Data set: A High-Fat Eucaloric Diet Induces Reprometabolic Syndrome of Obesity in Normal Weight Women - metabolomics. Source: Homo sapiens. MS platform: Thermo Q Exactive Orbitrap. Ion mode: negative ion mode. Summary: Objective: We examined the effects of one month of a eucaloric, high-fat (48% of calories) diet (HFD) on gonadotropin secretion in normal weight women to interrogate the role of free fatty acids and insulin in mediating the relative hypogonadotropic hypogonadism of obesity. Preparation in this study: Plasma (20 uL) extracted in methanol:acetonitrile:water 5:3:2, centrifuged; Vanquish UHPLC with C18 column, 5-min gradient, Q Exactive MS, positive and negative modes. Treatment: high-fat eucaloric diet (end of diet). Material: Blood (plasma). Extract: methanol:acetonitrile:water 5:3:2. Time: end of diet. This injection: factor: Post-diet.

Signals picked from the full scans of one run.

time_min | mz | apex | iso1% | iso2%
3.00 | 349.236 | 3.7e5 | - | -
3.00 | 106.036 | 3.5e5 | - | -
3.00 | 755.642 | 3.2e5 | - | -
3.00 | 834.622 | 1.6e5 | - | -
3.00 | 614.549 | 1.0e5 | - | -
3.00 | 110.023 | 9.1e4 | - | -
3.00 | 449.364 | 1.4e5 | - | -
3.00 | 379.297 | 1.0e5 | - | -
3.00 | 346.286 | 9.3e4 | - | -
3.01 | 242.176 | 1.3e5 | - | -
3.01 | 389.276 | 8.6e4 | - | -
3.01 | 268.095 | 9.9e4 | - | -
3.01 | 137.071 | 8.4e4 | - | -
3.01 | 296.127 | 6.8e4 | - | -
3.02 | 135.038 | 1.0e5 | - | -
3.02 | 185.027 | 9.3e4 | - | -
3.02 | 265.096 | 9.1e4 | - | -
3.02 | 389.330 | 1.2e5 | - | -
3.02 | 820.606 | 6.2e4 | - | -
3.03 | 473.385 | 2.4e5 | 41 | -
3.03 | 389.283 | 2.0e5 | - | -
3.03 | 100.925 | 8.4e4 | - | -
3.03 | 351.203 | 8.1e4 | - | -
3.04 | 135.944 | 3.0e5 | - | -
3.04 | 389.336 | 1.9e5 | - | -
3.04 | 199.081 | 1.6e5 | - | -
3.04 | 292.132 | 1.5e5 | - | -
3.04 | 213.078 | 1.4e5 | - | -
3.04 | 268.132 | 1.3e5 | - | -
3.04 | 217.073 | 1.3e5 | - | -
3.04 | 108.046 | 1.2e5 | - | -
3.04 | 239.060 | 1.0e5 | - | -
3.04 | 236.094 | 9.8e4 | - | -
3.04 | 133.943 | 9.8e4 | - | -
3.04 | 617.483 | 9.6e4 | - | -
3.04 | 320.138 | 9.5e4 | - | -
3.04 | 94.979 | 9.4e4 | - | -
3.04 | 151.070 | 9.0e4 | - | -
3.04 | 319.143 | 8.4e4 | - | -
3.04 | 245.116 | 8.3e4 | - | -
